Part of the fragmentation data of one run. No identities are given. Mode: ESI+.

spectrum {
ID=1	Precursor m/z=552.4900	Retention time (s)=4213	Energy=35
│ mass/charge │ rel_int │
│ 213.1147 │ 27 │
│ 288.8820 │ 27 │
│ 307.3843 │ 32 │
│ 325.3424 │ 66 │
│ 355.2067 │ 24 │
│ 377.1780 │ 35 │
│ 464.5186 │ 51 │
│ 494.4153 │ 42 │
│ 495.3754 │ 22 │
│ 507.4172 │ 26 │
│ 510.4659 │ 28 │
│ 521.2739 │ 27 │
│ 534.2719 │ 100 │
│ 535.1056 │ 67 │
}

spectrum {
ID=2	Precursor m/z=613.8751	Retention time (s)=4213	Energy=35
│ mass/charge │ rel_int │
│ 212.9008 │ 43 │
│ 425.2336 │ 48 │
│ 441.3596 │ 72 │
│ 481.1116 │ 63 │
│ 483.2872 │ 36 │
│ 497.3347 │ 35 │
│ 523.2503 │ 34 │
│ 538.6656 │ 55 │
│ 539.3242 │ 100 │
│ 553.3112 │ 52 │
│ 556.2411 │ 43 │
│ 582.5491 │ 36 │
│ 595.3083 │ 66 │
│ 597.4105 │ 41 │
}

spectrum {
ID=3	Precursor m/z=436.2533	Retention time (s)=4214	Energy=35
│ mass/charge │ rel_int │
│ 154.9075 │ 14 │
│ 280.0001 │ 14 │
│ 329.2636 │ 7 │
│ 348.1116 │ 13 │
│ 373.1873 │ 8 │
│ 377.3884 │ 15 │
│ 385.2207 │ 9 │
│ 387.1790 │ 33 │
│ 391.0805 │ 21 │
│ 400.6926 │ 35 │
│ 405.9744 │ 7 │
│ 417.3727 │ 11 │
│ 418.3401 │ 61 │
│ 419.0223 │ 100 │
}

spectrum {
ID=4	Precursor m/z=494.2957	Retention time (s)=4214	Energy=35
│ mass/charge │ rel_int │
│ 200.2284 │ 6 │
│ 247.1737 │ 11 │
│ 366.3381 │ 13 │
│ 371.2629 │ 7 │
│ 420.2051 │ 7 │
│ 427.0567 │ 8 │
│ 434.2373 │ 14 │
│ 436.7487 │ 19 │
│ 448.0629 │ 9 │
│ 452.9969 │ 8 │
│ 459.2318 │ 16 │
│ 467.0748 │ 6 │
│ 476.2766 │ 100 │
│ 477.1675 │ 55 │
}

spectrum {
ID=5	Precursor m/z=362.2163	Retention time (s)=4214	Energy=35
│ mass/charge │ rel_int │
│ 125.0907 │ 15 │
│ 168.8200 │ 21 │
│ 179.1138 │ 11 │
│ 184.2302 │ 10 │
│ 208.0521 │ 10 │
│ 209.0164 │ 18 │
│ 221.0213 │ 12 │
│ 267.9711 │ 10 │
│ 278.0737 │ 19 │
│ 299.2537 │ 41 │
│ 305.0976 │ 13 │
│ 327.0730 │ 10 │
│ 344.2522 │ 100 │
│ 345.1443 │ 84 │
}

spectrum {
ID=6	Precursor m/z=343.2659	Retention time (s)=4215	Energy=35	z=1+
│ mass/charge │ rel_int │
│ 325.1842 │ 100 │
}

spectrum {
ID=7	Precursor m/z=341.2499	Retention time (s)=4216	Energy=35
│ mass/charge │ rel_int │
│ 247.3116 │ 5 │
│ 305.1809 │ 4 │
│ 323.2164 │ 100 │
}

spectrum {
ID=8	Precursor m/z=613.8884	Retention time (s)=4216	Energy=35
│ mass/charge │ rel_int │
│ 223.1622 │ 55 │
│ 265.1432 │ 46 │
│ 310.1302 │ 57 │
│ 311.3209 │ 50 │
│ 374.2366 │ 52 │
│ 409.4909 │ 100 │
│ 425.3253 │ 59 │
│ 481.1746 │ 45 │
│ 537.5540 │ 46 │
│ 540.3227 │ 54 │
│ 551.4164 │ 52 │
│ 567.7005 │ 65 │
│ 595.1929 │ 100 │
│ 596.2313 │ 92 │
}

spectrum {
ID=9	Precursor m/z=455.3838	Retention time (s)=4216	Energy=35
│ mass/charge │ rel_int │
│ 197.1157 │ 13 │
│ 208.8920 │ 18 │
│ 267.1450 │ 27 │
│ 283.1662 │ 29 │
│ 323.1099 │ 24 │
│ 363.1750 │ 16 │
│ 367.1465 │ 33 │
│ 381.2019 │ 16 │
│ 397.2184 │ 21 │
│ 414.2051 │ 30 │
│ 419.2401 │ 17 │
│ 432.0545 │ 21 │
│ 437.2856 │ 100 │
│ 438.1370 │ 13 │
}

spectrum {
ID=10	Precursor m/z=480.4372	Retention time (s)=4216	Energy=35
│ mass/charge │ rel_int │
│ 177.1236 │ 19 │
│ 267.1869 │ 33 │
│ 269.1758 │ 14 │
│ 282.3341 │ 10 │
│ 352.9817 │ 11 │
│ 411.1224 │ 14 │
│ 419.0369 │ 10 │
│ 422.3394 │ 14 │
│ 423.2997 │ 17 │
│ 444.1980 │ 35 │
│ 448.9559 │ 13 │
│ 462.3023 │ 100 │
│ 463.3285 │ 80 │
│ 472.0945 │ 32 │
}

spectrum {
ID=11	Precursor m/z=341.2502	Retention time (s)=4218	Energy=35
│ mass/charge │ rel_int │
│ 323.2061 │ 100 │
}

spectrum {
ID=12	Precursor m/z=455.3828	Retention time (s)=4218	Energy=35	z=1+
│ mass/charge │ rel_int │
│ 181.1880 │ 13 │
│ 235.1161 │ 19 │
│ 255.2043 │ 15 │
│ 263.2780 │ 13 │
│ 267.1821 │ 33 │
│ 293.0780 │ 13 │
│ 325.3151 │ 17 │
│ 367.4165 │ 37 │
│ 381.3969 │ 22 │
│ 408.9983 │ 31 │
│ 414.0459 │ 12 │
│ 421.2364 │ 13 │
│ 423.4314 │ 14 │
│ 437.0366 │ 100 │
}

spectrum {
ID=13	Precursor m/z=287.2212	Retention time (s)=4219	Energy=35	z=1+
│ mass/charge │ rel_int │
│ 124.8740 │ 12 │
│ 144.9813 │ 7 │
│ 168.9182 │ 5 │
│ 174.9155 │ 23 │
│ 188.9965 │ 6 │
│ 224.9606 │ 27 │
│ 231.0180 │ 6 │
│ 245.9066 │ 11 │
│ 251.1489 │ 8 │
│ 255.2494 │ 59 │
│ 268.1443 │ 4 │
│ 269.2214 │ 100 │
│ 270.2025 │ 5 │
│ 271.2159 │ 9 │
}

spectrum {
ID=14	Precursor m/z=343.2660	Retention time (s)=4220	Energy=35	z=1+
│ mass/charge │ rel_int │
│ 307.2662 │ 4 │
│ 325.2086 │ 100 │
}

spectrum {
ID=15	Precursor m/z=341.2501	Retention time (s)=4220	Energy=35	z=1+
│ mass/charge │ rel_int │
│ 323.2275 │ 100 │
}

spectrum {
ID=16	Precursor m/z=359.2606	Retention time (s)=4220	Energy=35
│ mass/charge │ rel_int │
│ 247.3109 │ 5 │
│ 251.2332 │ 13 │
│ 271.0794 │ 5 │
│ 311.0309 │ 4 │
│ 323.3800 │ 12 │
│ 341.2400 │ 100 │
}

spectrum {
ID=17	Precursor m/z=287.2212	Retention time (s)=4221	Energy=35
│ mass/charge │ rel_int │
│ 124.9053 │ 14 │
│ 161.2088 │ 14 │
│ 175.0139 │ 31 │
│ 179.1495 │ 13 │
│ 186.9478 │ 24 │
│ 213.2359 │ 17 │
│ 222.9341 │ 30 │
│ 225.0418 │ 54 │
│ 227.1945 │ 24 │
│ 251.1689 │ 20 │
│ 255.1539 │ 74 │
│ 259.0984 │ 17 │
│ 269.1763 │ 100 │
│ 270.2706 │ 28 │
}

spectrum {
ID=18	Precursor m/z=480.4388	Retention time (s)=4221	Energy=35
│ mass/charge │ rel_int │
│ 159.1664 │ 15 │
│ 233.1510 │ 19 │
│ 267.0736 │ 15 │
│ 390.8356 │ 20 │
│ 420.1256 │ 30 │
│ 422.3911 │ 17 │
│ 434.3016 │ 14 │
│ 436.3750 │ 39 │
│ 438.6562 │ 23 │
│ 451.8683 │ 19 │
│ 462.3963 │ 58 │
│ 463.2293 │ 100 │
│ 471.1128 │ 25 │
│ 471.8688 │ 53 │
}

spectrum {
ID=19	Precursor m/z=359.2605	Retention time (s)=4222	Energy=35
│ mass/charge │ rel_int │
│ 207.1620 │ 7 │
│ 251.1709 │ 9 │
│ 312.9164 │ 4 │
│ 323.1202 │ 18 │
│ 341.2476 │ 100 │
│ 342.7619 │ 8 │
}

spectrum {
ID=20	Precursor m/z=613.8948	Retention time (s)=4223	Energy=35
│ mass/charge │ rel_int │
│ 208.8859 │ 55 │
│ 293.2373 │ 54 │
│ 324.9663 │ 39 │
│ 328.2854 │ 38 │
│ 351.2781 │ 68 │
│ 407.0637 │ 52 │
│ 437.2040 │ 37 │
│ 487.6981 │ 41 │
│ 555.4990 │ 76 │
│ 568.3598 │ 55 │
│ 577.0815 │ 49 │
│ 583.5755 │ 59 │
│ 595.0474 │ 46 │
│ 595.8058 │ 100 │
}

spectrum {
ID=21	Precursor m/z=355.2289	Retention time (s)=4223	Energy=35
│ mass/charge │ rel_int │
│ 266.9655 │ 4 │
│ 313.7318 │ 23 │
│ 337.3148 │ 100 │
}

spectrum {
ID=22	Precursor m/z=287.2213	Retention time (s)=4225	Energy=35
│ mass/charge │ rel_int │
│ 136.9641 │ 10 │
│ 161.0442 │ 12 │
│ 175.0246 │ 14 │
│ 181.2066 │ 14 │
│ 187.0626 │ 18 │
│ 196.9449 │ 9 │
│ 201.1385 │ 10 │
│ 223.0125 │ 18 │
│ 224.8587 │ 12 │
│ 241.1539 │ 14 │
│ 255.2754 │ 60 │
│ 259.0806 │ 17 │
│ 269.1864 │ 100 │
│ 273.2762 │ 8 │
}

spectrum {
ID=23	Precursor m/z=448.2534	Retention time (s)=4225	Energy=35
│ mass/charge │ rel_int │
│ 159.0992 │ 12 │
│ 164.9756 │ 13 │
│ 197.1591 │ 13 │
│ 227.2506 │ 12 │
│ 316.3362 │ 17 │
│ 367.0986 │ 14 │
│ 384.1932 │ 31 │
│ 385.2881 │ 21 │
│ 387.8864 │ 23 │
│ 412.9352 │ 33 │
│ 417.1096 │ 25 │
│ 430.3042 │ 100 │
│ 431.2773 │ 62 │
│ 432.1310 │ 23 │
}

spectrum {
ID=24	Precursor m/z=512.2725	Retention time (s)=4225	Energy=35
│ mass/charge │ rel_int │
│ 230.8509 │ 19 │
│ 249.1974 │ 22 │
│ 285.2295 │ 33 │
│ 381.9683 │ 41 │
│ 424.2855 │ 25 │
│ 438.3036 │ 27 │
│ 441.0292 │ 17 │
│ 454.4997 │ 26 │
│ 466.3380 │ 26 │
│ 470.2025 │ 26 │
│ 471.1982 │ 19 │
│ 476.4056 │ 58 │
│ 477.1534 │ 65 │
│ 494.1053 │ 100 │
}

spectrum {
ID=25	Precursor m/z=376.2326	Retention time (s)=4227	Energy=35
│ mass/charge │ rel_int │
│ 122.9690 │ 21 │
│ 142.9676 │ 9 │
│ 149.0673 │ 11 │
│ 155.0353 │ 20 │
│ 156.9059 │ 18 │
│ 163.9551 │ 13 │
│ 182.9915 │ 16 │
│ 228.9452 │ 11 │
│ 292.3220 │ 11 │
│ 327.2591 │ 31 │
│ 335.1182 │ 18 │
│ 340.7915 │ 52 │
│ 358.1479 │ 100 │
│ 358.9860 │ 38 │
}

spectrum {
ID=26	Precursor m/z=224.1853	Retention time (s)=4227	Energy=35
│ mass/charge │ rel_int │
│ 182.8929 │ 100 │
│ 207.0368 │ 63 │
│ 207.9770 │ 83 │
│ 209.9631 │ 8 │
}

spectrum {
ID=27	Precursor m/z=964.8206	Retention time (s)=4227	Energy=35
│ mass/charge │ rel_int │
│ 471.3477 │ 24 │
│ 727.0377 │ 26 │
│ 927.4404 │ 38 │
│ 946.9402 │ 100 │
}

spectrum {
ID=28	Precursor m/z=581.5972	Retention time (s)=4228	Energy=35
│ mass/charge │ rel_int │
│ 222.8033 │ 50 │
│ 271.0272 │ 42 │
│ 277.1729 │ 51 │
│ 287.8729 │ 54 │
│ 393.0561 │ 41 │
│ 446.4504 │ 51 │
│ 447.4660 │ 91 │
│ 475.2323 │ 39 │
│ 507.2829 │ 100 │
│ 521.1531 │ 76 │
│ 523.4040 │ 42 │
│ 545.2155 │ 67 │
│ 563.3917 │ 90 │
│ 564.3622 │ 58 │
}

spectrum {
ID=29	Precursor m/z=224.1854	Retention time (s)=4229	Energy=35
│ mass/charge │ rel_int │
│ 182.8084 │ 100 │
│ 200.8857 │ 5 │
│ 206.9599 │ 73 │
│ 207.9794 │ 82 │
│ 210.0464 │ 6 │
}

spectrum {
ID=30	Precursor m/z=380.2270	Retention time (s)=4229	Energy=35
│ mass/charge │ rel_int │
│ 122.9175 │ 23 │
│ 219.2708 │ 13 │
│ 282.1882 │ 16 │
│ 306.1014 │ 16 │
│ 320.2102 │ 24 │
│ 323.8900 │ 11 │
│ 339.1893 │ 11 │
│ 343.7245 │ 8 │
│ 344.4109 │ 18 │
│ 350.1760 │ 16 │
│ 352.2104 │ 13 │
│ 357.1188 │ 15 │
│ 362.4409 │ 100 │
│ 363.2136 │ 27 │
}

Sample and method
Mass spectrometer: LTQ-FT (Thermo Fisher Scientific)
Run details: blank injection
Dataset: LC-MS analysis of parsley
Repository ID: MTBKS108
